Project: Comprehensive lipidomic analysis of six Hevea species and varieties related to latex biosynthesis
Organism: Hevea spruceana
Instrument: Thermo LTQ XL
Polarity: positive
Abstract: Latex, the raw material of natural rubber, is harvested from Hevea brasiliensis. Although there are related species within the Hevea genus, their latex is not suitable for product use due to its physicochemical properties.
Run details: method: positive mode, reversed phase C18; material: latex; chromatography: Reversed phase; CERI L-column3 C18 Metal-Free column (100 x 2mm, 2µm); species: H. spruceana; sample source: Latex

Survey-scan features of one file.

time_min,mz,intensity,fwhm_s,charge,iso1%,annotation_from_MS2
0.83,355.1,8.0e3,19,-,-,
1.07,485.4,1.1e4,6,-,-,
1.14,355.1,7.3e3,25,-,-,
1.15,485.4,1.0e4,5,1,24,
1.19,293.1,8.9e3,13,-,-,
1.21,439.1,7.7e3,9,-,-,
1.26,599.4,5.2e4,22,1,34,
1.33,713.4,6.7e4,13,1,41,
1.33,216.1,3.2e4,13,-,-,C10H18NO4+
1.33,743.4,7.7e3,21,-,-,
1.33,613.4,7.7e3,14,-,-,
1.39,882.6,1.9e4,20,1,49,
1.45,996.6,1.3e4,14,1,57,
1.62,355.1,7.9e3,15,-,-,
2.07,850.5,1.1e4,26,-,-,
2.13,355.1,8.7e3,35,-,-,
2.47,355.1,7.6e3,26,-,-,
2.53,567.4,9.6e3,8,-,-,
2.57,617.4,8.3e3,8,1,33,
2.82,281.1,9.3e4,14,-,-,C15H21O5+
2.82,432.2,9.6e3,8,-,-,
2.82,460.3,8.2e3,14,-,-,
2.82,263.1,7.4e3,11,-,-,
2.90,415.2,1.5e5,9,1,36,
3.11,281.1,1.1e4,10,-,-,
3.13,416.2,7.7e3,6,-,-,
3.27,415.2,1.4e4,7,-,-,
3.41,437.2,1.4e4,28,1,29,C24H30NaO6+
3.45,415.2,1.5e4,15,1,33,
3.67,415.2,9.0e3,11,-,-,
3.68,355.1,9.1e3,90,-,-,
3.81,437.2,1.2e4,17,-,-,C24H30NaO6+
5.49,415.0,7.7e3,45,-,-,
6.15,415.0,7.4e3,17,-,-,
6.60,355.1,9.5e3,131,-,-,
7.32,355.1,8.1e3,22,-,-,
7.51,355.1,7.5e3,8,-,-,
7.62,355.1,8.5e3,20,-,-,
7.77,415.0,7.4e3,31,-,-,
7.90,299.1,7.1e3,31,-,-,
8.61,355.1,9.8e3,57,-,-,
8.69,529.4,4.9e4,11,1,26,
8.69,551.4,9.5e3,12,-,-,
8.78,595.2,7.7e3,161,-,-,
8.87,790.4,8.1e3,36,-,-,
9.04,529.4,2.6e5,7,-,-,
9.09,530.4,1.5e5,7,1,22,
9.12,551.4,5.7e4,12,1,29,
9.12,528.4,3.8e4,12,-,-,
9.12,511.4,1.1e4,11,-,-,
9.12,492.3,8.5e3,12,-,-,
9.20,529.4,4.5e5,9,-,-,
9.42,355.1,9.3e3,39,-,-,
9.48,503.1,7.1e3,90,-,-,
9.73,439.3,8.7e3,11,1,41,
9.81,340.3,1.6e4,13,-,-,C21H42NO2+
10.01,1010.5,2.6e4,40,1,60,
10.05,1038.5,9.5e3,40,-,-,
10.08,1011.5,1.5e4,12,1,46,
10.09,1039.5,8.2e3,17,-,-,
10.29,531.3,5.0e4,17,1,33,
10.29,263.1,3.1e4,15,1,15,
10.29,397.2,1.7e4,15,1,24,
10.29,1011.5,1.1e4,13,-,-,
10.57,381.3,1.2e4,12,1,30,
10.57,481.3,8.0e3,13,-,-,
10.57,339.3,7.3e3,12,-,-,
10.80,1258.6,4.2e4,22,1,83,
11.29,282.3,1.3e4,7,1,20,
11.37,1506.7,7.6e3,19,-,-,
11.38,355.1,1.1e4,196,-,-,
11.41,1507.7,7.2e3,18,1,67,
11.51,381.3,2.6e4,12,1,21,
11.51,723.6,1.7e4,14,1,39,
11.77,309.3,7.2e3,21,-,-,
11.80,468.4,2.7e4,12,1,29,
11.80,368.4,1.4e4,7,1,23,
11.97,309.3,7.3e3,7,-,-,
12.08,309.3,7.9e3,13,-,-,
12.23,371.1,7.1e3,25,-,-,
12.26,715.2,1.4e4,53,-,-,
12.43,716.2,7.0e3,47,-,-,
12.61,284.3,1.0e4,10,-,-,
12.63,697.2,1.0e4,130,-,-,
12.75,429.1,7.5e3,89,1,35,
12.94,540.4,4.6e4,13,1,37,
12.94,340.3,2.3e4,16,1,24,C21H42NO2+
13.08,737.6,1.9e4,15,1,39,
13.23,341.1,7.0e3,30,-,-,
13.25,699.4,1.3e4,10,1,44,
13.45,751.6,1.1e4,13,1,69,
13.51,413.3,1.3e4,23,1,33,
13.51,209.1,7.7e3,19,-,-,
13.56,823.6,7.3e3,12,-,-,
13.62,715.2,1.4e4,69,-,-,
13.62,231.2,7.7e3,15,-,-,
13.75,739.5,1.1e4,11,1,31,
13.76,950.6,8.2e3,10,1,57,
13.79,716.2,8.0e3,324,-,-,
13.80,371.1,9.6e3,117,-,-,
13.89,546.5,1.1e4,20,1,36,
14.18,371.1,7.8e3,33,-,-,
14.22,697.2,8.3e3,16,-,-,
14.25,715.2,1.6e4,48,-,-,
14.31,338.3,1.3e4,18,1,24,
14.37,1006.7,2.2e4,12,1,62,
14.37,1034.7,1.6e4,12,1,74,
14.42,640.5,1.1e4,14,-,-,
14.58,410.3,7.8e3,7,-,-,
14.58,205.1,7.5e3,5,-,-,
14.67,715.2,1.5e4,346,-,-,
14.70,697.2,9.2e3,219,-,-,
14.74,355.1,1.0e4,88,-,-,
14.86,962.7,7.7e4,17,1,62,
14.86,934.6,7.0e4,17,1,65,
14.86,955.6,2.3e4,17,1,60,
14.86,939.6,1.1e4,11,-,-,
14.86,599.4,1.1e4,15,-,-,
14.93,568.5,4.0e4,12,-,-,
14.93,368.4,1.4e4,16,-,-,
15.21,424.3,1.7e4,17,-,-,
15.21,765.6,1.2e4,17,1,59,
15.27,327.3,7.3e4,20,1,18,
15.27,493.3,1.7e4,20,1,30,
15.34,829.6,1.3e4,17,1,55,
15.34,219.2,7.5e3,27,-,-,
15.34,801.5,7.2e3,17,-,-,
15.52,851.6,7.5e3,13,-,-,
15.66,653.4,4.9e4,15,1,38,
15.66,355.1,1.1e4,17,-,-,
15.66,698.5,7.4e3,13,1,61,
15.73,780.6,7.0e3,14,-,-,
15.80,679.5,5.9e4,15,1,43,
15.80,610.6,1.7e4,16,1,45,
15.87,724.5,1.5e4,13,-,-,
15.87,640.6,7.8e3,17,1,40,
16.06,1226.8,1.5e4,17,1,76,
16.09,1254.8,8.9e3,14,1,97,
16.26,707.4,7.3e3,10,1,37,
16.26,841.5,7.2e3,12,1,57,
16.29,886.5,7.2e3,9,1,61,
16.34,736.5,1.1e4,15,1,51,
16.34,696.5,7.3e3,12,-,-,
16.41,1154.7,9.2e3,13,1,68,
16.41,815.5,7.6e3,15,-,-,
16.42,810.6,1.0e4,13,1,46,
16.48,1166.8,1.0e4,14,1,81,
16.54,1138.8,1.5e4,20,1,74,
16.61,782.6,8.8e4,16,1,49,
16.61,963.6,3.8e4,16,1,52,
16.61,958.6,2.2e4,20,1,49,
16.61,617.5,7.3e3,12,-,-,
16.68,355.3,6.9e4,21,1,18,
16.68,327.3,3.6e4,21,1,15,
16.68,521.4,2.9e4,21,1,28,
16.82,599.5,3.0e4,25,1,37,
16.82,719.5,1.3e4,29,1,55,
16.82,1208.8,9.1e3,16,-,-,
16.82,741.4,8.1e3,21,-,-,
16.82,341.1,7.5e3,33,-,-,
16.82,1236.8,7.2e3,25,1,54,
16.89,714.5,1.1e4,21,1,37,
16.96,638.6,4.1e4,20,1,45,
17.02,681.5,3.7e4,16,1,46,
17.02,668.6,1.7e4,16,1,39,
17.09,609.3,2.3e4,16,1,50,
17.09,427.3,2.0e4,20,-,-,
17.09,497.4,1.6e4,20,1,34,
17.09,1226.8,9.5e3,16,1,84,
17.16,371.1,1.1e4,198,-,-,
17.30,1210.8,1.8e5,16,1,79,
17.30,1238.8,1.1e5,16,1,85,
17.30,1231.7,3.0e4,16,1,72,
17.30,1215.8,1.9e4,16,1,67,
17.36,758.6,3.7e4,16,1,39,PC 34:2; C42H80NO8P [M+H]+
17.43,939.6,2.4e4,16,1,50,
17.43,934.6,1.6e4,16,-,-,
17.57,784.6,9.5e4,16,1,50,
17.57,965.6,6.0e4,16,1,53,
17.57,960.7,3.4e4,16,1,64,
17.57,988.7,8.0e3,12,-,-,
17.57,981.6,7.6e3,12,-,-,
17.64,575.5,1.2e4,31,1,40,
17.70,724.6,2.0e4,21,1,58,
17.70,742.6,1.1e4,29,1,62,
17.70,562.5,8.8e3,16,-,-,
17.77,764.6,3.4e4,21,1,55,
17.77,601.5,2.9e4,36,1,44,
17.77,721.5,1.7e4,23,-,-,
17.77,716.5,1.6e4,23,1,38,
17.91,586.4,4.0e4,23,1,32,
18.02,1010.5,8.1e3,218,-,-,
18.09,355.3,3.6e4,15,1,23,
18.09,666.6,3.3e4,15,1,46,
18.09,383.3,1.6e4,15,-,-,
18.09,549.4,1.1e4,15,1,29,
18.16,779.6,8.3e3,20,1,31,
18.16,607.4,7.0e3,16,-,-,
18.26,704.5,8.6e3,16,-,-,
18.36,760.6,2.8e4,16,1,47,PC 34:1; C42H82NO8P [M+H]+
18.36,941.6,1.5e4,16,1,38,
18.36,936.7,7.8e3,16,-,-,
18.43,1192.8,2.5e4,19,1,72,
18.43,1220.8,1.4e4,16,1,99,
18.43,1000.6,8.3e3,20,1,83,
18.43,814.6,7.2e3,35,-,-,
18.57,1194.8,3.1e5,16,1,80,C73H108O12 [M+NH4]+
18.63,1222.8,6.2e5,24,-,-,
18.63,967.6,1.2e5,16,1,61,
18.63,673.5,8.5e3,20,-,-,
18.70,1195.8,9.1e5,12,-,-,
18.70,1224.9,2.3e5,16,1,32,
18.70,786.6,1.5e5,16,1,43,PC 36:2; C44H84NO8P [M+H]+
18.70,1215.7,1.3e5,16,1,74,
18.70,1197.8,1.2e5,16,1,25,
18.70,962.7,8.5e4,16,1,53,
18.70,1199.8,5.5e4,16,1,80,
18.70,990.7,2.2e4,16,1,48,
18.70,1208.8,1.8e4,16,1,92,
18.70,983.6,1.3e4,16,-,-,
18.70,808.6,1.2e4,16,-,-,
18.70,621.5,8.0e3,24,-,-,
18.77,1194.8,6.7e5,12,-,-,
18.77,337.3,1.5e4,20,-,-,
18.84,637.5,1.9e4,16,-,-,
18.90,723.5,1.4e4,25,1,45,
18.90,718.5,1.3e4,33,-,-,
18.97,603.5,2.6e4,37,1,48,
19.11,427.2,2.9e4,12,1,23,
19.11,792.6,8.1e3,16,1,48,
19.18,645.5,1.9e4,15,-,-,
19.18,355.1,1.2e4,100,-,-,
19.18,667.5,1.2e4,15,-,-,
19.18,587.5,8.1e3,15,-,-,
19.57,663.4,8.9e4,15,1,35,
19.57,664.4,3.8e4,15,-,-,
19.57,708.5,3.7e4,15,-,-,
19.63,788.6,1.1e5,16,1,50,PC 36:1; C44H86NO8P [M+H]+
19.63,969.6,7.1e4,16,1,68,
19.63,964.7,4.6e4,16,-,-,
19.63,613.5,2.2e4,16,1,28,
19.70,709.5,1.3e6,23,1,25,
19.70,337.3,1.4e5,15,1,20,
19.70,639.5,1.4e5,19,1,36,
19.70,663.4,6.0e4,11,1,51,
19.70,655.5,4.8e4,15,1,37,
19.70,617.5,3.8e4,19,-,-,
19.70,599.5,3.8e4,19,1,53,
19.70,663.4,3.8e4,15,1,51,
19.70,663.4,3.5e4,19,1,55,
19.70,634.5,3.5e4,19,1,54,
19.70,663.4,3.3e4,19,1,57,
19.70,663.3,2.9e4,15,1,65,
19.70,663.3,2.8e4,15,1,69,
19.70,662.6,2.8e4,15,-,-,
19.70,663.2,2.7e4,15,1,50,
19.70,664.4,1.9e4,15,-,-,
19.70,663.2,1.3e4,19,-,-,
19.70,663.2,1.3e4,15,-,-,
19.70,1106.6,1.1e4,19,-,-,
19.70,335.3,1.1e4,19,-,-,
19.70,1146.5,1.1e4,27,-,-,
19.76,663.5,7.9e6,15,1,0,
19.76,1342.9,5.7e5,15,1,95,
19.76,607.4,4.9e5,15,1,45,
19.76,680.5,4.5e5,15,1,48,
19.76,685.4,4.2e5,15,1,45,
19.76,1371.0,2.8e5,15,1,101,
19.76,701.4,1.5e5,15,1,50,
19.76,551.3,9.1e4,11,1,44,
19.76,1326.9,7.8e4,11,-,-,
19.76,1347.9,6.2e4,15,-,-,
19.76,694.5,4.9e4,15,1,57,
19.76,723.5,4.1e4,15,-,-,
19.76,736.5,4.0e4,15,-,-,
19.76,664.5,3.5e4,11,-,-,
19.76,1129.9,2.5e4,19,-,-,
19.76,750.5,1.8e4,15,-,-,
19.76,708.6,1.6e4,11,-,-,
19.76,708.5,1.5e4,19,-,-,
19.76,663.2,1.2e4,15,-,-,
19.76,663.1,9.6e3,15,-,-,
19.76,663.1,8.8e3,19,-,-,
19.82,663.5,4.9e6,15,1,1,
19.82,736.5,9.0e3,19,-,-,
19.88,663.5,2.4e6,16,1,1,
19.88,664.5,1.1e6,16,-,-,
19.94,838.6,1.2e4,16,-,-,
19.94,814.6,1.1e4,12,-,-,
20.15,647.5,9.1e3,17,1,37,
20.22,429.1,1.0e4,90,1,34,
20.22,281.1,7.2e3,29,-,-,
20.29,663.5,6.6e5,21,-,-,
20.29,605.5,2.4e4,16,1,47,
20.29,710.6,1.3e4,12,-,-,
20.29,682.6,1.1e4,25,1,52,
20.29,371.1,7.1e3,123,-,-,
20.35,685.4,3.5e4,21,1,46,
20.42,663.5,6.0e5,12,-,-,
20.49,313.3,9.7e4,20,1,21,
20.49,631.5,5.1e4,20,1,38,
20.49,610.5,4.8e4,20,1,41,
20.49,638.6,3.6e4,12,-,-,
20.49,617.5,1.8e4,16,-,-,
20.49,830.7,9.3e3,20,1,38,
20.56,575.5,7.3e4,20,1,44,
20.56,263.2,1.4e4,20,-,-,
20.63,337.3,1.3e5,20,1,19,
20.63,339.3,1.0e5,20,1,19,
20.63,642.5,8.5e4,16,1,23,
20.63,601.5,7.3e4,20,1,36,
20.63,657.5,6.3e4,25,1,40,
20.63,636.6,4.8e4,16,1,44,
20.63,619.5,1.7e4,16,1,56,
20.69,665.6,2.0e4,16,-,-,
20.76,742.6,7.6e3,20,1,61,
20.76,719.5,7.2e3,37,-,-,
20.83,684.6,1.5e4,21,-,-,
20.83,712.6,9.4e3,12,-,-,
20.83,667.6,7.8e3,16,-,-,
20.90,565.6,7.5e3,20,-,-,
20.97,341.3,1.3e4,25,-,-,
20.97,335.3,1.2e4,16,-,-,
21.10,866.7,3.6e4,16,1,50,
21.10,844.7,3.0e4,16,1,65,C48H93NO10 [M+H]+
21.10,682.6,2.1e4,16,1,58,
21.17,341.1,7.1e3,82,-,-,
21.24,503.1,7.7e3,94,1,45,
21.38,313.3,1.9e4,12,-,-,
21.38,784.7,1.4e4,25,1,48,
21.38,756.6,1.1e4,25,1,58,
21.38,551.5,8.4e3,37,-,-,
21.38,761.6,7.8e3,21,1,76,
21.45,617.5,5.5e4,16,1,44,
21.45,577.5,1.9e4,21,1,49,
21.45,633.5,1.9e4,16,1,31,
21.45,640.6,1.2e4,12,-,-,
21.45,769.6,8.1e3,16,-,-,
21.45,809.6,7.3e3,21,-,-,
21.52,848.7,1.8e4,16,1,74,
21.52,808.7,9.2e3,21,1,49,
21.52,826.7,9.2e3,21,1,50,
21.58,339.3,7.3e4,21,1,20,
21.58,419.4,1.2e4,16,-,-,
21.58,475.4,1.1e4,21,-,-,
21.65,858.7,9.9e3,16,-,-,
21.65,880.7,8.5e3,12,-,-,
21.72,643.5,3.4e5,21,1,41,
21.72,341.3,1.6e5,17,1,21,
21.72,337.3,1.4e5,16,1,22,C21H37O3+
21.72,603.5,1.3e5,21,1,41,
21.72,638.6,1.2e5,21,1,39,DG 36:2; C39H72O5 [M+NH4]+
21.72,666.6,9.0e4,21,1,38,
21.72,659.5,8.9e4,21,1,45,
21.72,728.5,9.2e3,16,-,-,
21.72,621.5,8.8e3,21,-,-,
21.79,263.2,1.7e4,16,-,-,
22.06,807.2,1.3e4,172,-,-,
22.06,591.4,9.4e3,16,1,45,
22.06,371.1,7.1e3,49,-,-,
22.13,778.7,2.5e4,16,1,57,
22.13,750.6,2.2e4,16,-,-,
22.13,673.6,2.2e4,16,-,-,
22.13,926.8,8.9e3,25,-,-,
22.20,859.6,2.3e4,20,-,-,
22.20,854.7,2.3e4,16,1,48,
22.20,875.6,1.1e4,16,-,-,
22.20,883.7,1.1e4,41,-,-,
22.20,832.2,1.0e4,12,1,79,
22.20,872.7,9.5e3,16,-,-,
22.20,884.3,7.5e3,160,-,-,
22.27,355.1,1.6e4,45,1,24,
22.34,902.7,2.1e4,16,1,55,
22.40,880.7,1.9e4,16,1,54,
22.40,784.6,9.3e3,20,1,52,
22.47,570.4,2.4e4,16,-,-,
22.47,812.7,1.2e4,20,1,57,
22.61,341.3,6.8e4,16,-,-,
22.61,605.5,6.4e4,16,1,47,
22.61,646.5,6.4e4,16,1,27,
22.61,339.3,6.2e4,16,-,-,
22.61,640.6,4.9e4,16,1,41,
22.61,661.5,4.8e4,16,1,43,
22.61,668.6,3.8e4,16,1,43,
22.61,859.6,2.6e4,21,1,57,
22.61,854.7,2.1e4,17,-,-,
22.61,970.8,1.2e4,21,-,-,
22.61,1225.8,8.7e3,12,-,-,
22.68,684.6,2.5e4,21,1,43,
22.88,397.4,3.4e4,25,1,30,
22.88,671.6,1.5e4,16,1,53,
22.88,666.6,8.5e3,12,-,-,
22.88,808.2,8.2e3,164,-,-,
22.88,369.3,7.8e3,12,-,-,
22.95,861.7,1.9e5,16,1,56,
22.95,856.7,1.6e5,16,1,61,
22.95,884.7,1.3e5,16,1,56,
22.95,877.6,6.8e4,16,1,54,
23.02,906.3,1.4e4,16,-,-,
23.02,429.1,1.1e4,29,1,20,
